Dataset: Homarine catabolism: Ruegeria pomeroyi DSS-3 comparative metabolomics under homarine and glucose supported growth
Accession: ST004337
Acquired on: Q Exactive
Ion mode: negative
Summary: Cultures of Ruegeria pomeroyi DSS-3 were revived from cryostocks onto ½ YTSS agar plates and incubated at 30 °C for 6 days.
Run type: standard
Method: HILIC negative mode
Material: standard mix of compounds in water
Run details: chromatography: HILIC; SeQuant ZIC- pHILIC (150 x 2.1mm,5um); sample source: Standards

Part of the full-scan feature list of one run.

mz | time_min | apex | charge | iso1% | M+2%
116.9274 | 0.09 | 3.2e7 | - | - | -
83.0238 | 0.09 | 6.9e6 | - | - | -
68.0130 | 0.09 | 5.7e6 | - | - | -
98.0235 | 0.09 | 3.6e6 | - | - | -
80.9640 | 0.09 | 2.6e6 | - | - | -
86.0235 | 0.09 | 2.5e6 | - | - | -
125.0345 | 0.09 | 1.8e6 | - | - | -
99.0188 | 0.09 | 1.7e6 | - | - | -
99.9245 | 0.09 | 1.7e6 | - | - | -
96.0079 | 0.09 | 1.7e6 | - | - | -
108.0194 | 0.09 | 1.6e6 | - | - | -
82.0286 | 0.09 | 1.4e6 | - | - | -
111.0188 | 0.09 | 1.4e6 | - | - | -
97.0395 | 0.09 | 1.4e6 | - | - | -
74.0235 | 0.09 | 1.3e6 | - | - | -
72.9919 | 0.09 | 1.3e6 | - | - | -
69.0082 | 0.09 | 1.2e6 | - | - | -
113.0345 | 0.09 | 1.1e6 | - | - | -
110.0348 | 0.09 | 1.1e6 | - | - | -
114.0185 | 0.09 | 1.0e6 | - | - | -
100.0028 | 0.09 | 1.0e6 | - | - | -
101.0232 | 0.09 | 1.0e6 | - | - | -
115.9196 | 0.09 | 8.2e5 | - | - | -
72.0079 | 0.09 | 8.0e5 | - | - | -
87.0075 | 0.09 | 7.3e5 | - | - | -
88.0028 | 0.09 | 6.6e5 | - | - | -
112.9981 | 0.09 | 5.7e5 | - | - | -
73.0157 | 0.09 | 5.6e5 | - | - | -
73.0283 | 0.09 | 5.4e5 | - | - | -
128.0342 | 0.09 | 5.4e5 | - | - | -
71.0126 | 0.09 | 5.1e5 | - | - | -
87.0188 | 0.09 | 5.1e5 | - | - | -
131.0353 | 0.09 | 5.0e5 | - | - | -
135.9440 | 0.13 | 1.5e7 | - | - | -
85.9983 | 0.13 | 1.5e7 | - | - | -
61.9871 | 0.13 | 1.4e7 | - | - | -
283.2642 | 0.13 | 6.6e6 | - | - | -
255.2329 | 0.13 | 6.5e6 | 1 | 15 | -
137.9395 | 0.13 | 5.8e6 | - | - | -
162.8925 | 0.13 | 9.9e5 | - | - | -
160.8918 | 0.13 | 8.4e5 | - | - | -
96.9589 | 0.13 | 7.6e5 | - | - | -
159.8930 | 0.13 | 7.5e5 | - | - | -
156.8940 | 0.13 | 7.2e5 | - | - | -
106.0399 | 0.18 | 9.1e6 | 1 | 6 | -
109.0395 | 0.18 | 1.4e6 | - | - | -
65.0133 | 0.18 | 1.1e6 | - | - | -
82.0398 | 0.18 | 9.7e5 | - | - | -
92.0242 | 0.18 | 6.5e5 | - | - | -
145.0510 | 0.18 | 5.1e5 | - | - | -
61.9871 | 0.61 | 2.4e6 | - | - | -
80.9639 | 0.61 | 5.7e5 | - | - | -
61.9871 | 0.82 | 2.0e6 | - | - | -
61.9871 | 0.94 | 2.3e6 | - | - | -
65.0133 | 0.99 | 7.7e5 | - | - | -
298.9429 | 1.25 | 6.1e5 | - | - | -
61.9871 | 1.31 | 2.1e6 | - | - | -
61.9871 | 1.41 | 2.0e6 | - | - | -
80.9639 | 1.43 | 4.7e5 | - | - | -
157.1225 | 1.44 | 1.0e6 | 1 | 10 | -
143.1067 | 1.52 | 5.8e5 | 1 | 9 | -
106.0398 | 1.62 | 7.5e6 | 1 | 5 | 1
61.9871 | 1.62 | 2.5e6 | - | - | -
107.0351 | 1.62 | 1.1e6 | 1 | 6 | -
109.0395 | 1.62 | 1.1e6 | - | - | -
82.0398 | 1.62 | 8.5e5 | - | - | -
91.0289 | 1.62 | 8.1e5 | - | - | -
92.0242 | 1.62 | 5.9e5 | - | - | -
83.0238 | 1.63 | 1.7e6 | 1 | 3 | -
65.0133 | 1.63 | 8.3e5 | - | - | -
68.0130 | 1.63 | 5.1e5 | - | - | -
165.0400 | 1.65 | 7.5e5 | - | - | -
98.9478 | 1.65 | 6.1e5 | - | - | -
135.0077 | 1.68 | 1.1e7 | 1 | 7 | -
181.0499 | 1.68 | 7.7e6 | 1 | 10 | -
91.0177 | 1.68 | 7.3e5 | 1 | 8 | -
80.9639 | 1.70 | 5.2e5 | - | - | -
514.2840 | 1.71 | 2.3e7 | 1 | 28 | 4
112.9844 | 1.71 | 1.6e7 | 1 | 2 | -
68.9945 | 1.71 | 2.7e6 | - | - | -
200.9624 | 1.73 | 8.8e5 | - | - | -
61.9871 | 1.79 | 2.4e6 | - | - | -
115.0752 | 1.82 | 2.7e6 | 1 | 6 | -
109.0395 | 1.85 | 8.7e5 | - | - | -
82.0398 | 1.85 | 6.9e5 | - | - | -
65.0132 | 1.85 | 6.1e5 | - | - | -
196.0279 | 1.95 | 1.0e6 | 1 | 6 | -
80.9639 | 1.95 | 5.0e5 | - | - | -
61.9871 | 2.01 | 2.2e6 | - | - | -
106.0398 | 2.06 | 6.1e6 | 1 | 5 | -
107.0351 | 2.06 | 8.8e5 | - | - | -
132.0556 | 2.06 | 6.0e5 | - | - | -
61.9871 | 2.14 | 2.3e6 | - | - | -
172.9571 | 2.16 | 8.6e5 | - | - | -
101.0595 | 2.16 | 7.8e5 | - | - | -
98.9478 | 2.17 | 5.7e5 | - | - | -
82.0398 | 2.19 | 6.1e5 | - | - | -
65.0132 | 2.19 | 5.3e5 | - | - | -
91.0208 | 2.22 | 2.7e6 | - | - | -
121.0284 | 2.22 | 2.0e6 | 1 | 10 | -
123.0110 | 2.24 | 9.5e7 | 1 | 3 | 4
144.0656 | 2.24 | 6.9e7 | 1 | 6 | -
79.9561 | 2.24 | 3.2e6 | - | - | -
74.0235 | 2.24 | 2.5e6 | - | - | -
156.0292 | 2.24 | 1.0e6 | - | - | -
124.0105 | 2.24 | 8.1e5 | - | - | -
100.0755 | 2.24 | 6.8e5 | - | - | -
80.9639 | 2.24 | 5.7e5 | - | - | -
222.9369 | 2.25 | 1.1e6 | - | - | -
87.0439 | 2.25 | 8.3e5 | - | - | -
487.1571 | 2.25 | 4.9e5 | - | - | -
296.9772 | 2.27 | 7.5e5 | - | - | -
98.9478 | 2.27 | 6.0e5 | - | - | -
116.9274 | 2.30 | 1.3e6 | - | - | -
95.9789 | 2.30 | 5.3e5 | - | - | -
98.9478 | 2.32 | 5.5e5 | - | - | -
61.9871 | 2.33 | 2.4e6 | - | - | -
80.9639 | 2.35 | 5.1e5 | - | - | -
83.0238 | 2.41 | 1.1e6 | 1 | 4 | -
109.0395 | 2.41 | 6.2e5 | - | - | -
194.9052 | 2.44 | 7.6e5 | - | - | -
61.9871 | 2.49 | 2.2e6 | - | - | -
61.9871 | 2.65 | 2.2e6 | - | - | -
172.9571 | 2.67 | 1.5e6 | - | - | -
95.9789 | 2.68 | 6.4e5 | - | - | -
154.9464 | 2.71 | 5.2e5 | - | - | -
107.0351 | 2.81 | 9.0e5 | - | - | -
109.0395 | 2.81 | 7.2e5 | - | - | -
91.0289 | 2.81 | 6.4e5 | 1 | 5 | -
83.0238 | 2.82 | 9.9e5 | - | - | -
61.9871 | 2.96 | 2.3e6 | - | - | -
80.9639 | 2.96 | 6.0e5 | - | - | -
96.9762 | 2.96 | 4.9e5 | - | - | -
98.9478 | 2.98 | 5.3e5 | - | - | -
61.9871 | 3.07 | 2.4e6 | - | - | -
80.9639 | 3.07 | 5.6e5 | - | - | -
125.0345 | 3.09 | 3.9e6 | 1 | 5 | 1
116.9274 | 3.15 | 9.6e5 | - | - | -
83.0238 | 3.17 | 1.4e6 | - | - | -
61.9871 | 3.31 | 2.3e6 | - | - | -
152.0106 | 3.37 | 9.0e5 | - | - | -
153.0184 | 3.38 | 2.9e7 | 1 | 8 | 1
108.0205 | 3.38 | 2.3e6 | 1 | 9 | -
75.0075 | 3.38 | 1.8e6 | - | - | -
109.0283 | 3.40 | 3.2e6 | 1 | 7 | -
80.9639 | 3.41 | 6.4e5 | - | - | -
61.9871 | 3.43 | 2.4e6 | - | - | -
148.0619 | 3.44 | 1.0e7 | 1 | 7 | -
98.9478 | 3.46 | 6.1e5 | - | - | -
282.9616 | 3.52 | 6.6e5 | - | - | -
258.0665 | 3.54 | 1.4e6 | 1 | 10 | 4
108.9953 | 3.58 | 2.4e7 | 1 | 2 | 5
79.9561 | 3.59 | 1.4e6 | - | - | -
96.9762 | 3.61 | 5.7e5 | - | - | -
75.0075 | 3.67 | 1.5e6 | - | - | -
106.0399 | 3.72 | 7.4e6 | 1 | 6 | -
107.0351 | 3.72 | 1.0e6 | - | - | -
109.0395 | 3.72 | 9.5e5 | 1 | 6 | -
65.0133 | 3.72 | 8.1e5 | - | - | -
91.0289 | 3.72 | 7.7e5 | - | - | -
82.0398 | 3.72 | 7.5e5 | - | - | -
132.0557 | 3.72 | 5.5e5 | 1 | 11 | -
92.0242 | 3.72 | 5.1e5 | - | - | -
145.0510 | 3.72 | 4.9e5 | - | - | -
68.0130 | 3.74 | 4.7e5 | - | - | -
61.9871 | 3.76 | 2.0e6 | - | - | -
96.9762 | 3.76 | 5.4e5 | - | - | -
130.0499 | 3.77 | 2.6e6 | - | - | -
98.9478 | 3.80 | 5.7e5 | - | - | -
61.9871 | 3.87 | 2.3e6 | - | - | -
166.0171 | 3.88 | 1.4e7 | 1 | 4 | 4
116.9274 | 3.88 | 7.8e5 | - | - | -
111.0188 | 4.00 | 3.6e6 | 1 | 6 | -
81.0446 | 4.00 | 1.7e6 | - | - | -
126.9039 | 4.01 | 3.8e7 | - | - | -
106.0398 | 4.01 | 6.3e6 | 1 | 5 | -
188.9047 | 4.01 | 7.6e5 | - | - | -
132.0556 | 4.01 | 6.6e5 | - | - | -
61.9871 | 4.08 | 1.1e7 | - | - | -
300.8702 | 4.08 | 4.8e5 | - | - | -
98.9478 | 4.20 | 5.4e5 | - | - | -
116.9273 | 4.31 | 7.7e5 | - | - | -
96.9762 | 4.31 | 6.2e5 | - | - | -
116.9273 | 4.44 | 7.8e5 | - | - | -
172.9571 | 4.46 | 2.0e6 | - | - | -
154.9464 | 4.46 | 6.9e5 | - | - | -
194.9052 | 4.52 | 5.6e5 | - | - | -
61.9871 | 4.54 | 3.1e6 | - | - | -
83.0238 | 4.54 | 2.7e6 | 1 | 2 | -
107.0351 | 4.54 | 2.2e6 | 1 | 4 | -
109.0395 | 4.54 | 1.9e6 | 1 | 5 | -
82.0398 | 4.54 | 1.6e6 | - | - | -
121.0508 | 4.54 | 1.0e6 | - | - | -
91.0289 | 4.54 | 8.5e5 | - | - | -
132.0556 | 4.54 | 7.5e5 | 1 | 7 | -
108.9952 | 4.54 | 5.8e5 | - | - | -
126.9039 | 4.54 | 5.8e5 | - | - | -
145.0510 | 4.54 | 5.6e5 | - | - | -
68.0129 | 4.54 | 5.4e5 | - | - | -
136.0506 | 4.54 | 5.2e5 | - | - | -
